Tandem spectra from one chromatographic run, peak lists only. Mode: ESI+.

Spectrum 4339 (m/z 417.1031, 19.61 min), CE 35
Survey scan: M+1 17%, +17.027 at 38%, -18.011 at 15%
strong (>30%): 177.149 255.094 385.883 387.246 389.400 399.072 401.475
medium (5-30%): 178.197 206.045 232.277 257.004 269.237 281.023 325.096 328.855 342.412 345.389 346.236 355.107 358.405 373.130 400.330

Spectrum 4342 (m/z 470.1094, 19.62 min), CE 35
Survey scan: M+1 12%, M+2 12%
strong (>30%): 348.107 380.134
medium (5-30%): 219.095 251.067 340.947
weak (<5%): 217.132

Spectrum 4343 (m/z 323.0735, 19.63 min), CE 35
strong (>30%): 152.012 194.022
medium (5-30%): 105.128 306.027
weak (<5%): 249.138

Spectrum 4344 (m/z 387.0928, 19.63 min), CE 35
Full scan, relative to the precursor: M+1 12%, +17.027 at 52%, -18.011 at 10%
strong (>30%): 225.202 350.933 353.976 355.757 368.849 371.869
medium (5-30%): 155.105 177.041 195.199 207.165 339.084 340.011 341.160
weak (<5%): 165.081 373.434

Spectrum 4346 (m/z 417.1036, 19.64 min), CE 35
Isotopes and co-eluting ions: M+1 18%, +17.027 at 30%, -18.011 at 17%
strong (>30%): 157.976 217.050 254.943 302.200 336.155 357.043 374.881 380.790 398.294 399.139 407.264
medium (5-30%): 191.113 232.276 246.869 284.280 297.279 354.998 385.373 386.358 389.349 397.001 401.954

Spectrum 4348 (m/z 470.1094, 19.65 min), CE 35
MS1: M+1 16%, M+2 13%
strong (>30%): 348.125 380.099
medium (5-30%): 219.087 251.022 340.860

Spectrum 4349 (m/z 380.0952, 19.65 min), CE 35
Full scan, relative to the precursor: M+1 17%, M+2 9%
strong (>30%): 251.003 311.970
medium (5-30%): 305.065
weak (<5%): 188.085

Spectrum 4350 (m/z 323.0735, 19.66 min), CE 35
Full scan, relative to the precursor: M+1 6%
strong (>30%): 151.976 194.004
medium (5-30%): 306.109
weak (<5%): 105.098

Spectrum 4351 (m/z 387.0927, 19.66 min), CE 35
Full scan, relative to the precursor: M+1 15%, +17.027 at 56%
strong (>30%): 225.182 351.026 354.050 356.033 371.865
medium (5-30%): 144.970 153.192 155.092 177.142 195.200 201.223 206.990 255.131 313.248 339.282 340.088 341.154 349.936 353.014 359.052 371.083 373.912

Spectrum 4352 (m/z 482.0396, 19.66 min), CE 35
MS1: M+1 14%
strong (>30%): 441.029 463.809
medium (5-30%): 361.192 379.044 423.014 440.225
weak (<5%): 436.017 446.107 458.086

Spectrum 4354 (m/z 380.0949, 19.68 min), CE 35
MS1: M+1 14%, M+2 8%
strong (>30%): 250.990
medium (5-30%): 305.018 312.041
weak (<5%): 188.005

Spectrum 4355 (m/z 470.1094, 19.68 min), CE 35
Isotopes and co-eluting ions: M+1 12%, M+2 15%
strong (>30%): 348.081 380.047
medium (5-30%): 219.120 251.054 340.862

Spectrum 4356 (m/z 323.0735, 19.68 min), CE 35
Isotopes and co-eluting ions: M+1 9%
strong (>30%): 151.992 194.025
medium (5-30%): 105.049 306.013
weak (<5%): 249.158

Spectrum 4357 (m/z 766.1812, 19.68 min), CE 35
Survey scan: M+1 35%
strong (>30%): 270.058 438.273 473.042 544.280 580.098 590.495 600.266 603.612 636.081 651.701 675.515 689.164 704.478 720.390 730.273 745.265 748.379
medium (5-30%): 359.195 442.463 591.305 737.338 746.765

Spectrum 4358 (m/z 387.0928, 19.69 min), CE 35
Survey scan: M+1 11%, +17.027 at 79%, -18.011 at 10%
strong (>30%): 225.140 339.060 350.955 354.004 355.999 368.865 371.922
medium (5-30%): 134.894 195.152 221.248 243.101 248.016 310.272 313.293 325.205 327.218 340.121 352.876 355.133 359.072 370.888 373.070

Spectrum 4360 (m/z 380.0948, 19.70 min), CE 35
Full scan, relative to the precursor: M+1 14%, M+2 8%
strong (>30%): 251.067
medium (5-30%): 188.096 305.055 311.986

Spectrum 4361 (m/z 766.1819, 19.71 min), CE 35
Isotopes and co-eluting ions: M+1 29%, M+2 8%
strong (>30%): 377.188 398.707 521.149 603.621 745.830 746.911 748.094 753.826
medium (5-30%): 284.175 348.160 364.005 382.392 401.431 427.186 564.355 566.932 583.279 619.356 632.299 637.492 694.067 694.984

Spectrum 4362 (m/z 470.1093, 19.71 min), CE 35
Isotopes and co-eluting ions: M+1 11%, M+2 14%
strong (>30%): 348.104 380.050
medium (5-30%): 219.159 251.076 340.857
weak (<5%): 217.134

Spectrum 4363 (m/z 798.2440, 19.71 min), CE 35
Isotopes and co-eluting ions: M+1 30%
strong (>30%): 380.011 761.825 779.641
medium (5-30%): 251.126 305.049 418.511 420.048 501.359 560.170 567.823 585.069 588.136 597.886 602.980 604.150 605.787 616.167 636.201 642.332 726.540 743.511
weak (<5%): 432.188

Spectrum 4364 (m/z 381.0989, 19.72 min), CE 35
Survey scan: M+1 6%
strong (>30%): 251.057 252.039
medium (5-30%): 306.033
weak (<5%): 312.997

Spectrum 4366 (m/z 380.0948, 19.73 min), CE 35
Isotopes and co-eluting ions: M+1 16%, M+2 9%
strong (>30%): 251.044
medium (5-30%): 305.122
weak (<5%): 188.119

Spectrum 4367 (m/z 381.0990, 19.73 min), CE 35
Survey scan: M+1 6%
strong (>30%): 251.073 252.060
medium (5-30%): 306.043
weak (<5%): 188.993 313.027

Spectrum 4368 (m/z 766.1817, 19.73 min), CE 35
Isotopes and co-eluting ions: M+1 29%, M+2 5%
strong (>30%): 307.079 434.257 454.945 473.923 520.284 521.472 537.551 548.788 573.229 588.254 602.934 629.816 660.258 663.539 686.432 700.355 719.942 729.346 733.385 734.298 747.125 748.441

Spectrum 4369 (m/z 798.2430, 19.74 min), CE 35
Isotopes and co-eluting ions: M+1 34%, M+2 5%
strong (>30%): 380.162 779.489
medium (5-30%): 251.085 417.953 441.969 444.109 543.076 586.002 596.026 602.960 603.995 605.063 606.083 614.844 636.254 650.070 725.029 743.739 754.411 761.389 762.122 780.150

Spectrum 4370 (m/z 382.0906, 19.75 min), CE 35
strong (>30%): 252.166 253.047
medium (5-30%): 190.050 251.092 307.115
weak (<5%): 313.944

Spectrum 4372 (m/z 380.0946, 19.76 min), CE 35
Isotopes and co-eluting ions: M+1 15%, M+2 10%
strong (>30%): 251.058
medium (5-30%): 305.063
weak (<5%): 188.109

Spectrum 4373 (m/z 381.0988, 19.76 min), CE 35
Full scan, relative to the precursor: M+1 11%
strong (>30%): 251.084 252.048
medium (5-30%): 306.026
weak (<5%): 188.983 313.105

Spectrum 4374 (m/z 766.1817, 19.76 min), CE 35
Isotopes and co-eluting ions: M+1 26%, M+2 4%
strong (>30%): 421.226 461.370 510.196 520.390 529.750 553.237 586.015 603.174 650.452 680.099 702.169 747.664 748.336
medium (5-30%): 346.066 382.119 450.396 521.407 580.803 652.797 675.230 721.943 749.097

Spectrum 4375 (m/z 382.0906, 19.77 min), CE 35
strong (>30%): 252.075 253.042
medium (5-30%): 251.074 307.147
weak (<5%): 190.174

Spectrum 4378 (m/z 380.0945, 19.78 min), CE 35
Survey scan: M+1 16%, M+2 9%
strong (>30%): 251.127
medium (5-30%): 305.132
weak (<5%): 188.042

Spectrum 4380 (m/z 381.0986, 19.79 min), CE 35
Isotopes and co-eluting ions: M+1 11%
strong (>30%): 251.015 252.029
medium (5-30%): 306.071 313.124
weak (<5%): 189.007

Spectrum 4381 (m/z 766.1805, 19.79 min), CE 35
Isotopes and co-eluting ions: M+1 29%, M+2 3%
strong (>30%): 274.311 331.026 425.105 521.350 603.588 724.619 747.527 753.843
medium (5-30%): 450.285 454.775 463.412 511.737 520.281 580.024 584.983 632.147 649.333 650.545 661.624 712.127 719.973 748.310

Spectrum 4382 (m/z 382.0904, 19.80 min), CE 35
strong (>30%): 253.034
medium (5-30%): 190.024 251.077 252.199 307.113 313.942

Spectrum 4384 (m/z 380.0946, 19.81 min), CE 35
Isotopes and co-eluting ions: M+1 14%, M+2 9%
strong (>30%): 251.015
medium (5-30%): 188.151 305.026 311.967

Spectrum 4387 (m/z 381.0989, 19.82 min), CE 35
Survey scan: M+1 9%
strong (>30%): 251.078 252.135
medium (5-30%): 306.060 312.977
weak (<5%): 189.044

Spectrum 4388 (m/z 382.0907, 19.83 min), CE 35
strong (>30%): 252.075 253.036
medium (5-30%): 251.046 307.049 314.008
weak (<5%): 190.031 306.086

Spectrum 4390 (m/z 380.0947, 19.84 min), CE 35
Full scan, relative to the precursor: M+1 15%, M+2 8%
strong (>30%): 251.018
medium (5-30%): 188.115 305.018 311.999

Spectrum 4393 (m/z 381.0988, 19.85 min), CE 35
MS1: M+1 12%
strong (>30%): 251.027 252.013
medium (5-30%): 306.053 311.985 312.956
weak (<5%): 189.079

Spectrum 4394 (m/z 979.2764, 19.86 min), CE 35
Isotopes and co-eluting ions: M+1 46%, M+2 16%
strong (>30%): 329.299 516.982 562.608 817.040 918.441 939.677 960.789
medium (5-30%): 351.250 382.891 436.341 491.177 559.039 593.010 605.137 611.019 649.342 655.067 730.141 816.312 827.562 898.569 903.826

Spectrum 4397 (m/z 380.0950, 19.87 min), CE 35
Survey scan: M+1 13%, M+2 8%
strong (>30%): 251.047 311.895
medium (5-30%): 305.095
weak (<5%): 188.118

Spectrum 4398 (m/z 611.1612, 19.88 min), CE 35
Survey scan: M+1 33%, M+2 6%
strong (>30%): 287.076 449.192
medium (5-30%): 397.291 398.266 448.512 578.273

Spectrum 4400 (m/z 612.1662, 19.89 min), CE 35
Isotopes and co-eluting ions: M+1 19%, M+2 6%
strong (>30%): 398.226 399.293 449.159 450.140
medium (5-30%): 195.123 287.100 288.201 367.301 370.341 397.226 437.254 438.193 448.301 451.240 579.172 593.583 594.309
weak (<5%): 196.054 400.455 580.341

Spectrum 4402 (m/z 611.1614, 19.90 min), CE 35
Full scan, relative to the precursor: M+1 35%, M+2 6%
strong (>30%): 287.056 449.132
medium (5-30%): 397.271 398.291 448.427 578.354

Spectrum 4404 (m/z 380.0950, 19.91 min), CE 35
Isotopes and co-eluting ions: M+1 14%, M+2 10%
strong (>30%): 251.019 312.065
medium (5-30%): 305.116
weak (<5%): 188.001

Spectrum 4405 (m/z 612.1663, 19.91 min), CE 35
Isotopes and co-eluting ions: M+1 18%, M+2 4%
strong (>30%): 398.237 399.208 449.219 450.187
medium (5-30%): 195.122 196.158 287.122 288.224 366.168 367.221 368.204 397.334 400.278 438.260 448.168 451.259 579.239 580.406 594.237
weak (<5%): 365.266 370.258 437.193

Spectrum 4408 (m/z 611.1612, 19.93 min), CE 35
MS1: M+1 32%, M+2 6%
strong (>30%): 287.101 449.105
medium (5-30%): 397.252 398.256 448.481 578.273

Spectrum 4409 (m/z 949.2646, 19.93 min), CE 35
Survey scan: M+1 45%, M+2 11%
strong (>30%): 287.002 339.059 563.138 611.000 625.935 649.198 786.675 787.305 833.840 863.266 931.779
medium (5-30%): 329.284 405.165 491.213 529.206 557.692 575.466 635.065 667.057 895.018 912.588 930.916

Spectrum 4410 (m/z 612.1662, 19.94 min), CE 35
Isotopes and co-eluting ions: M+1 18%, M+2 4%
strong (>30%): 287.026 398.332 399.363 449.131 450.153
medium (5-30%): 195.146 288.072 366.357 367.272 368.295 397.273 437.150 438.134 448.363 451.240 579.312 594.397
weak (<5%): 196.210 369.292 370.324

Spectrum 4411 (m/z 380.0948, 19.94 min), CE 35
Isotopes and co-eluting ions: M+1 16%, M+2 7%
strong (>30%): 251.146 311.932
medium (5-30%): 305.080

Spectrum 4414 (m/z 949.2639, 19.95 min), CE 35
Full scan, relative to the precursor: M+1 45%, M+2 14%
strong (>30%): 287.183 449.072 491.343 563.084 593.233 611.055 786.835 787.628 930.887
medium (5-30%): 309.031 339.062 371.278 401.235 430.887 455.039 475.005 625.748 726.583 750.885 768.970 817.071 828.041

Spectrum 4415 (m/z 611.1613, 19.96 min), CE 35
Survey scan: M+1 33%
strong (>30%): 287.037 398.252 449.119
medium (5-30%): 366.225 397.272 399.290 448.372 450.260 578.333
weak (<5%): 195.150 369.127

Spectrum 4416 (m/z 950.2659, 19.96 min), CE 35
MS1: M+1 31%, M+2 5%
strong (>30%): 338.991 449.153 626.078 786.881 788.067 932.161
medium (5-30%): 287.187 352.963 440.155 562.917 564.032 593.098 611.160 624.813 649.145 707.273 769.277 863.575 899.320 905.573 919.179 931.054

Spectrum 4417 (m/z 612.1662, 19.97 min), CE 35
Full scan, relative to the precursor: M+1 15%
strong (>30%): 287.078 398.254 399.250 449.063 450.195 579.260
medium (5-30%): 195.099 288.174 367.203 369.141 397.254 400.342 437.131 438.203 451.287 594.117
weak (<5%): 196.170 366.279 580.315 593.252

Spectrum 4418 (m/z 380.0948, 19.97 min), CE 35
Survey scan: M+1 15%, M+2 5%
strong (>30%): 251.066 311.969
medium (5-30%): 188.080 305.082 311.294

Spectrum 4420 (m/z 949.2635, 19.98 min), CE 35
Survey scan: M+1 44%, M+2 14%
strong (>30%): 287.335 563.097 786.731 930.832
medium (5-30%): 332.719 338.751 422.943 500.993 607.240 611.142 624.996 653.173 666.989 737.274 768.968 790.431 829.184 842.969 871.892 884.320 918.340 921.605

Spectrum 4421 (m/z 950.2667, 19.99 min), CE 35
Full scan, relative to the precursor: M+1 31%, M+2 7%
strong (>30%): 287.098 449.067 611.013 787.029 788.113
medium (5-30%): 321.110 329.128 339.182 365.128 431.349 491.117 500.922 563.132 564.411 624.957 626.197 757.095 768.925 786.425 846.528 931.101 932.224

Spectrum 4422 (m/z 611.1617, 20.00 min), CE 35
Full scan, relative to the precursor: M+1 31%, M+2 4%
strong (>30%): 398.212 449.162
medium (5-30%): 195.103 287.159 366.196 369.262 397.265 399.248 437.192 448.190 450.223 578.246
weak (<5%): 365.316 368.181 436.181

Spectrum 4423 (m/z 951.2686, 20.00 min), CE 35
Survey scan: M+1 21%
strong (>30%): 565.089 627.196 788.425 789.237 856.116 870.286 926.032 927.811 932.389 933.350
medium (5-30%): 341.859 401.936 540.372 563.065 626.136 651.425 697.268 769.738 787.132 877.294 891.987 934.837

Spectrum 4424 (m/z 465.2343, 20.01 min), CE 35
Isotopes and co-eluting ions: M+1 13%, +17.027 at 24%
strong (>30%): 223.174 344.178 447.205
medium (5-30%): 194.123 197.193 215.195 243.200 285.073 303.131 342.200 372.015 390.090
weak (<5%): 406.984 429.157

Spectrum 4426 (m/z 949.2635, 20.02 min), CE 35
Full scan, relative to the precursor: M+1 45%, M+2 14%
strong (>30%): 303.252 371.056 401.121 449.219 562.255 563.229 625.329 786.670 787.418 828.947 835.928 861.100 877.021 881.464 912.381
medium (5-30%): 313.216 501.246 649.293 810.970 885.717 899.455 905.323

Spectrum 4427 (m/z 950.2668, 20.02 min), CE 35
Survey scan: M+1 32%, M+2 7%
strong (>30%): 339.067 449.064 611.053 786.990
medium (5-30%): 287.116 321.062 329.167 365.138 491.100 625.040 626.146 666.935 685.166 769.049 786.287 787.929 849.798 930.887 931.928
weak (<5%): 369.238 593.336 769.799

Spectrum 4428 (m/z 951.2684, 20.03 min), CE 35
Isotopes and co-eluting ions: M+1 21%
strong (>30%): 788.411 789.226 933.009
medium (5-30%): 287.353 339.878 372.219 397.468 449.406 501.872 554.051 565.002 594.229 598.838 627.107 686.136 733.722 734.715 753.928 836.346 873.907 896.152 914.561

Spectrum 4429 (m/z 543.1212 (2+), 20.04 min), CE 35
strong (>30%): 294.194 444.831 456.362 498.396 499.308 524.286 525.279 528.331
medium (5-30%): 342.150 352.917 362.445 445.677 455.443 457.447 461.696 469.617 474.156 496.709 526.200 534.470 550.627 646.502

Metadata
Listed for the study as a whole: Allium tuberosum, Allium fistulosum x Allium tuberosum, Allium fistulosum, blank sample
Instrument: LTQ-FT (Thermo Fisher Scientific)
Sample: cultivar: Nakamidori; tissue: leaf; organism: Allium fistulosum x Allium tuberosum
Data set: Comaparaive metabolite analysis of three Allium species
